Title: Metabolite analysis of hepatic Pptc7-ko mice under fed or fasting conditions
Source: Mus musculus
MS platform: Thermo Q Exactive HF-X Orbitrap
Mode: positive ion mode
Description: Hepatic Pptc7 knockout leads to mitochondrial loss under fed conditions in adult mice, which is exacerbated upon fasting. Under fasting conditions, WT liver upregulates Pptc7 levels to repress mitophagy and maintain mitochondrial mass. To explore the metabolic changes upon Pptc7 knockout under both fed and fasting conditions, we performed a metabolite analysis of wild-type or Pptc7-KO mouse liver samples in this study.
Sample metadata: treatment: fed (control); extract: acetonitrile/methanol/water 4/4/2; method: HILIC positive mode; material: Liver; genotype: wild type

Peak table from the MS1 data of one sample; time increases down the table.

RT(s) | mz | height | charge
106 | 74.0971 | 9.5e5 | -
107 | 182.0845 | 3.1e6 | 1
107 | 120.0657 | 1.7e6 | -
107 | 98.0717 | 9.2e5 | -
108 | 79.9903 | 1.9e6 | -
109 | 104.9927 | 2.7e6 | -
109 | 183.0685 | 1.3e6 | -
109 | 205.0505 | 7.7e5 | -
109 | 88.0762 | 7.6e5 | -
110 | 81.9884 | 2.9e5 | -
110 | 268.3880 | 2.6e5 | -
112 | 90.0555 | 1.9e6 | -
112 | 560.2628 | 1.6e6 | 1
112 | 245.1859 | 8.1e5 | -
112 | 116.0708 | 6.0e5 | -
112 | 213.1597 | 2.6e5 | -
113 | 462.2670 | 3.3e6 | -
113 | 534.3289 | 1.4e6 | 1
113 | 796.5268 | 6.2e5 | -
113 | 576.2368 | 5.8e5 | -
113 | 548.2850 | 3.3e5 | 1
113 | 481.2811 | 2.0e6 | 1
114 | 74.0607 | 4.7e5 | -
114 | 192.8127 | 4.4e5 | -
114 | 191.5096 | 4.1e5 | -
115 | 797.5308 | 3.1e5 | -
115 | 214.1413 | 2.8e6 | 1
115 | 79.9903 | 2.1e6 | -
115 | 516.2990 | 1.7e6 | -
115 | 71.0610 | 7.7e5 | -
116 | 111.0556 | 1.3e6 | -
116 | 88.0761 | 1.1e6 | -
116 | 270.0826 | 8.9e5 | -
116 | 173.0670 | 7.4e5 | -
116 | 482.2733 | 3.4e5 | -
117 | 156.1383 | 1.4e6 | 1
117 | 554.2552 | 8.3e5 | 1
117 | 98.0717 | 7.7e5 | -
117 | 190.1439 | 5.2e5 | -
117 | 246.1522 | 1.5e6 | 1
117 | 463.2704 | 9.3e5 | -
117 | 146.1175 | 3.2e5 | -
118 | 147.0764 | 3.1e6 | -
118 | 191.9846 | 6.9e5 | -
118 | 142.1227 | 5.7e5 | -
118 | 190.1261 | 4.1e5 | -
119 | 212.0586 | 1.9e6 | 1
119 | 134.1176 | 4.8e5 | -
119 | 102.0554 | 4.1e5 | -
119 | 234.0406 | 2.7e5 | -
120 | 194.1636 | 1.4e6 | -
120 | 517.3024 | 6.2e5 | -
120 | 570.4576 | 4.1e5 | -
120 | 169.0971 | 4.1e5 | -
120 | 537.1798 | 3.0e5 | -
120 | 515.2868 | 2.9e5 | -
120 | 809.5219 | 2.7e5 | -
120 | 219.1339 | 2.6e5 | -
120 | 172.1331 | 2.6e5 | -
120 | 192.3324 | 1.4e6 | -
120 | 71.0610 | 9.0e5 | -
120 | 177.0882 | 7.1e5 | -
120 | 98.0969 | 6.7e5 | -
120 | 430.3676 | 4.1e5 | -
120 | 230.1399 | 4.1e5 | -
120 | 551.2694 | 3.9e5 | -
120 | 130.0500 | 2.8e5 | -
120 | 101.0714 | 2.5e5 | -
121 | 79.9903 | 2.5e6 | -
121 | 137.0589 | 1.2e6 | -
121 | 116.1073 | 6.1e5 | -
121 | 129.0660 | 4.7e5 | -
123 | 550.2661 | 1.4e6 | -
123 | 346.2737 | 4.6e5 | 1
124 | 176.0740 | 4.4e5 | -
124 | 136.1645 | 3.4e5 | -
124 | 127.0867 | 2.9e5 | -
124 | 135.9579 | 2.8e5 | -
125 | 356.3521 | 1.6e6 | 1
125 | 98.0717 | 9.7e5 | -
125 | 113.0713 | 5.5e5 | -
125 | 125.0904 | 3.2e5 | -
125 | 81.0453 | 1.5e6 | -
125 | 99.0557 | 1.0e6 | -
125 | 74.0971 | 8.5e5 | -
125 | 521.3349 | 3.9e5 | -
125 | 210.0872 | 3.0e5 | -
125 | 153.1386 | 2.8e5 | -
126 | 71.0610 | 9.5e5 | -
126 | 208.0638 | 2.7e5 | -
127 | 485.3584 | 2.5e6 | 1
127 | 212.0951 | 1.1e6 | -
127 | 358.3679 | 1.1e6 | 1
127 | 233.0995 | 1.1e6 | -
127 | 317.1891 | 7.2e5 | -
127 | 128.1071 | 8.3e5 | -
127 | 166.0975 | 5.3e5 | -
127 | 585.3748 | 4.5e5 | 1
127 | 362.3263 | 4.4e5 | -
127 | 392.1921 | 3.2e5 | -
127 | 414.1741 | 3.1e5 | -
128 | 783.3951 | 7.9e5 | 1
129 | 293.1906 | 4.5e5 | 2
129 | 74.0971 | 8.1e5 | -
130 | 139.0502 | 2.7e5 | -
131 | 128.1071 | 7.3e5 | -
131 | 118.0865 | 8.6e5 | -
132 | 90.0919 | 5.2e5 | -
132 | 933.5599 | 4.1e5 | -
132 | 684.3143 | 3.3e5 | -
132 | 723.4841 | 5.4e5 | 1
132 | 269.1816 | 3.8e5 | -
132 | 267.0328 | 3.5e5 | -
134 | 98.0717 | 7.2e5 | -
134 | 79.9903 | 2.1e6 | -
134 | 338.3416 | 5.1e5 | -
135 | 104.1074 | 1.1e6 | -
135 | 121.0722 | 3.1e5 | -
136 | 139.0423 | 9.1e5 | -
137 | 726.4621 | 5.6e5 | 1
137 | 473.2649 | 3.3e5 | -
138 | 437.1933 | 2.1e6 | 1
138 | 721.5067 | 1.4e6 | -
138 | 454.1706 | 4.4e5 | -
139 | 494.5659 | 6.2e5 | -
139 | 111.5195 | 4.0e5 | -
139 | 374.3627 | 3.8e5 | -
139 | 81.0453 | 1.7e6 | -
139 | 98.0717 | 1.4e6 | -
139 | 113.0712 | 6.7e5 | -
139 | 522.5973 | 3.3e5 | 1
139 | 140.0818 | 2.8e5 | -
140 | 79.9903 | 1.7e6 | -
142 | 466.5346 | 2.7e5 | -
143 | 244.2634 | 1.6e6 | 1
143 | 213.1213 | 7.5e5 | -
143 | 272.2947 | 4.4e5 | -
143 | 576.2369 | 5.7e5 | -
144 | 161.0920 | 1.5e6 | 1
144 | 74.0971 | 9.7e5 | -
144 | 144.0655 | 6.6e5 | -
144 | 79.9903 | 1.8e6 | -
144 | 130.1591 | 1.3e6 | -
145 | 805.3775 | 2.4e6 | 1
145 | 104.9927 | 1.9e6 | -
145 | 481.2811 | 1.4e6 | -
145 | 346.3314 | 1.1e6 | 1
145 | 722.5093 | 7.8e5 | -
145 | 304.2846 | 5.5e5 | -
145 | 272.1854 | 3.8e5 | -
145 | 784.3990 | 3.3e5 | -
145 | 821.3506 | 2.7e5 | -
146 | 478.1796 | 1.1e6 | -
146 | 268.3884 | 7.4e5 | -
146 | 210.0794 | 2.1e6 | 1
146 | 232.0612 | 1.0e6 | -
146 | 365.1779 | 4.1e5 | -
147 | 267.0324 | 7.8e5 | -
147 | 269.1820 | 7.4e5 | -
147 | 248.0355 | 4.3e5 | -
147 | 271.1120 | 3.8e5 | -
147 | 139.0423 | 1.2e6 | -
148 | 104.9927 | 2.8e6 | -
149 | 682.3080 | 3.3e6 | 1
149 | 560.2627 | 2.5e6 | 1
149 | 266.0883 | 9.4e5 | -
149 | 130.1227 | 4.6e5 | -
149 | 807.3811 | 4.3e5 | -
149 | 269.1010 | 3.2e6 | -
149 | 309.1307 | 5.8e5 | -
149 | 645.2406 | 5.4e5 | -
150 | 781.3797 | 3.5e5 | -
150 | 803.3617 | 3.3e5 | 1
150 | 585.3745 | 2.6e5 | -
150 | 98.0718 | 8.9e5 | -
150 | 346.2735 | 3.2e5 | -
151 | 332.3160 | 3.2e5 | -
152 | 268.3874 | 6.5e5 | -
152 | 267.8165 | 6.1e5 | -
152 | 936.7193 | 3.2e5 | 1
152 | 222.1522 | 2.6e5 | -
153 | 539.2841 | 8.7e5 | -
153 | 291.2723 | 2.9e5 | -
153 | 217.0567 | 2.7e5 | -
156 | 251.0773 | 2.6e5 | -
156 | 98.0718 | 9.7e5 | -
156 | 708.5117 | 9.3e5 | 1
156 | 113.0713 | 5.3e5 | -
156 | 460.2692 | 4.0e5 | -
156 | 750.5211 | 2.7e5 | -
158 | 694.4959 | 6.5e5 | -
160 | 356.3521 | 1.6e6 | 1
160 | 550.2662 | 4.6e5 | 1
160 | 446.2537 | 3.2e5 | -
160 | 293.1907 | 3.0e5 | -
162 | 98.0718 | 8.8e5 | -
162 | 695.4992 | 3.6e5 | -
163 | 358.3679 | 7.8e5 | 1
163 | 268.1807 | 3.1e5 | -
165 | 107.9672 | 1.7e6 | -
165 | 282.2791 | 2.9e5 | -
165 | 132.0808 | 2.6e5 | -
165 | 514.2835 | 1.8e6 | 1
166 | 164.1263 | 4.7e5 | -
166 | 205.1547 | 4.3e5 | -
166 | 532.3134 | 3.4e5 | -
168 | 123.0555 | 2.2e6 | -
169 | 128.1071 | 8.3e5 | -
169 | 531.3100 | 1.0e6 | -
169 | 137.1496 | 4.1e5 | -
169 | 148.9822 | 3.9e5 | -
170 | 536.2653 | 1.9e6 | -
170 | 496.2727 | 1.1e6 | 1
170 | 558.2472 | 8.6e5 | -
170 | 189.0733 | 4.1e5 | -
172 | 537.2688 | 5.8e5 | -
172 | 825.5693 | 3.5e5 | -
172 | 112.0873 | 7.4e5 | -
174 | 104.9927 | 3.2e6 | -
174 | 79.9903 | 2.5e6 | -
174 | 123.9409 | 1.6e6 | -
174 | 74.0971 | 9.9e5 | -
174 | 166.0975 | 4.7e5 | -
177 | 485.5042 | 3.1e5 | -
177 | 559.2505 | 2.6e5 | -
178 | 86.0970 | 1.1e6 | -
178 | 650.3218 | 9.1e5 | 1
178 | 406.2024 | 3.0e5 | -
178 | 127.0729 | 2.7e5 | -
180 | 892.6939 | 3.2e5 | 1
181 | 136.9405 | 1.1e6 | -
181 | 137.1496 | 1.0e6 | -
181 | 214.2529 | 4.0e5 | -
181 | 274.5677 | 3.1e5 | -
182 | 173.0669 | 1.2e6 | -
182 | 551.2498 | 3.6e5 | -
183 | 98.0717 | 6.2e5 | -
183 | 703.4130 | 2.6e5 | -
183 | 86.0970 | 1.2e6 | -
183 | 176.9997 | 4.4e5 | -
185 | 104.9926 | 2.7e6 | -
185 | 273.9767 | 2.7e5 | -
185 | 79.9903 | 1.7e6 | -
185 | 86.0970 | 1.1e6 | -
185 | 242.2841 | 6.3e5 | 1
186 | 128.1071 | 5.0e5 | -
187 | 123.0554 | 1.8e6 | -
187 | 822.4774 | 6.3e5 | -
187 | 258.1086 | 3.6e5 | -
188 | 799.4901 | 2.0e6 | 1
188 | 346.3313 | 1.2e6 | 1
188 | 112.0509 | 7.6e5 | -
188 | 201.0576 | 4.2e5 | -
188 | 874.5641 | 2.7e5 | 1
188 | 701.4094 | 1.4e6 | 1
188 | 652.3376 | 1.3e6 | -
188 | 936.7199 | 6.1e5 | 1
188 | 778.5357 | 2.8e5 | -
189 | 138.1277 | 1.7e6 | -
189 | 272.2582 | 9.7e5 | -
189 | 181.0096 | 6.9e5 | -
189 | 130.0613 | 2.7e5 | -
189 | 329.2795 | 2.5e5 | -
189 | 104.9927 | 2.8e6 | -
189 | 137.4393 | 4.5e5 | -
189 | 136.6537 | 4.4e5 | -
189 | 273.1662 | 3.1e5 | -
189 | 275.3890 | 2.9e5 | -
190 | 913.5289 | 3.9e5 | -
190 | 217.0819 | 3.5e5 | -
190 | 674.3190 | 3.0e5 | 1
190 | 194.1639 | 2.7e5 | -
191 | 821.4741 | 1.2e6 | -
191 | 801.4978 | 3.0e5 | -
191 | 273.0841 | 2.7e6 | 1
191 | 174.1488 | 1.7e6 | -
191 | 295.0661 | 1.4e6 | 1
191 | 214.1413 | 1.1e6 | -
191 | 241.1910 | 8.4e5 | -
191 | 160.0250 | 5.9e5 | -
191 | 332.3158 | 4.6e5 | -
191 | 239.2482 | 3.6e5 | -
191 | 272.1003 | 3.3e5 | -
191 | 854.5665 | 3.1e5 | -
191 | 150.0948 | 3.1e5 | -
191 | 823.4801 | 2.9e5 | -
191 | 812.5175 | 2.9e5 | -
191 | 244.0053 | 2.6e5 | -
192 | 653.3405 | 5.3e5 | -
192 | 136.0483 | 1.3e6 | -
193 | 79.9903 | 1.9e6 | -
194 | 250.1046 | 1.5e6 | 1
195 | 136.0482 | 2.0e6 | -
195 | 137.1500 | 6.3e5 | -
196 | 260.2583 | 4.5e5 | -
196 | 213.2325 | 3.9e5 | -
197 | 79.9903 | 2.0e6 | -
197 | 81.0454 | 1.3e6 | -
197 | 112.0873 | 1.0e6 | -
197 | 98.0718 | 8.8e5 | -
197 | 828.5512 | 2.5e6 | 1
197 | 889.5282 | 2.9e5 | -
198 | 113.0349 | 4.9e5 | -
198 | 234.0770 | 4.2e5 | -
198 | 804.3325 | 3.7e5 | -
199 | 320.3064 | 2.6e5 | -
200 | 230.0515 | 9.7e5 | -
200 | 137.0651 | 5.2e5 | -
200 | 252.0335 | 4.9e5 | -
200 | 399.1275 | 3.5e5 | -
202 | 202.2165 | 5.6e5 | -
204 | 130.0864 | 1.5e6 | 1
204 | 98.0718 | 5.8e5 | -
204 | 114.0915 | 5.3e5 | -
204 | 908.6882 | 2.7e5 | -
204 | 244.2271 | 2.9e5 | -
205 | 107.9672 | 1.9e6 | -
205 | 74.0971 | 9.1e5 | -
206 | 282.1911 | 4.0e5 | -
206 | 305.3032 | 7.5e5 | -
206 | 372.3472 | 2.6e5 | -
207 | 104.9927 | 3.1e6 | 1
207 | 114.0915 | 5.4e5 | -
209 | 152.0221 | 5.8e5 | -
210 | 115.0635 | 8.9e5 | -
211 | 290.2689 | 3.4e6 | 1
211 | 155.0928 | 3.9e5 | -
211 | 177.0746 | 3.5e5 | -
211 | 232.2272 | 2.7e5 | -
212 | 136.0483 | 3.2e6 | -
212 | 528.2707 | 2.6e6 | 1
212 | 227.1251 | 2.4e6 | 1
212 | 377.1455 | 9.5e5 | 1
212 | 192.9444 | 4.5e5 | -
212 | 629.3580 | 4.2e5 | 1
212 | 170.0304 | 3.1e5 | -
212 | 489.3186 | 4.4e5 | -
212 | 205.0972 | 2.7e5 | -
214 | 286.3103 | 6.4e5 | -
215 | 136.0483 | 2.6e6 | -
215 | 142.0863 | 1.3e6 | -
216 | 166.0724 | 1.6e6 | 1
218 | 152.0706 | 4.2e5 | -
218 | 300.2896 | 4.0e5 | -
219 | 86.0970 | 1.4e6 | -
219 | 81.0454 | 8.5e5 | -
220 | 104.9927 | 3.1e6 | -
220 | 148.9934 | 1.5e6 | -
220 | 270.3153 | 3.1e5 | -
221 | 282.2790 | 4.7e5 | -
221 | 248.1500 | 3.1e5 | -
222 | 146.0998 | 8.9e5 | -
223 | 104.1074 | 1.2e6 | -
223 | 481.2812 | 1.2e6 | -
223 | 240.1495 | 5.2e5 | -
224 | 258.2791 | 2.2e6 | 1
225 | 275.0750 | 4.7e5 | -
228 | 123.9409 | 1.4e6 | -
228 | 98.0717 | 6.9e5 | -
228 | 271.0923 | 9.4e5 | -
228 | 242.2841 | 6.0e5 | -
231 | 195.0915 | 5.7e5 | -
232 | 211.9158 | 6.6e5 | -
232 | 262.2375 | 1.9e6 | 1
232 | 876.5703 | 8.9e5 | 1
232 | 119.0605 | 7.5e5 | -
232 | 438.3578 | 6.2e5 | 1
232 | 201.1598 | 6.1e5 | 1
232 | 94.0656 | 5.3e5 | -
232 | 118.0654 | 5.1e5 | -
232 | 440.3732 | 3.5e5 | 1
232 | 645.2405 | 3.3e5 | -
232 | 226.0970 | 3.0e5 | -
233 | 213.1155 | 2.0e6 | 1
233 | 194.0673 | 5.7e5 | -
233 | 626.3221 | 4.4e5 | 1
234 | 104.9927 | 2.9e6 | -
234 | 79.9903 | 2.0e6 | -
234 | 86.0970 | 1.6e6 | -
234 | 123.9409 | 1.3e6 | -
235 | 81.0453 | 1.4e6 | -
235 | 98.0718 | 7.7e5 | -
235 | 875.5674 | 3.0e6 | -
235 | 212.3183 | 8.3e5 | -
235 | 412.3419 | 4.5e5 | -
236 | 212.8765 | 3.5e5 | -
236 | 211.3641 | 3.3e5 | -
237 | 86.0970 | 1.2e6 | -
238 | 587.3703 | 5.2e5 | -
238 | 410.3262 | 5.0e5 | 1
239 | 197.0044 | 3.8e5 | -
239 | 408.3104 | 4.3e5 | 1
240 | 232.1187 | 1.0e6 | 1
240 | 384.3106 | 9.7e5 | 1
240 | 183.1855 | 2.8e5 | -
241 | 153.0407 | 1.8e6 | -
241 | 81.0453 | 1.3e6 | -
241 | 98.0718 | 9.5e5 | -
241 | 631.1230 | 8.1e5 | 1
241 | 114.0916 | 7.4e5 | -
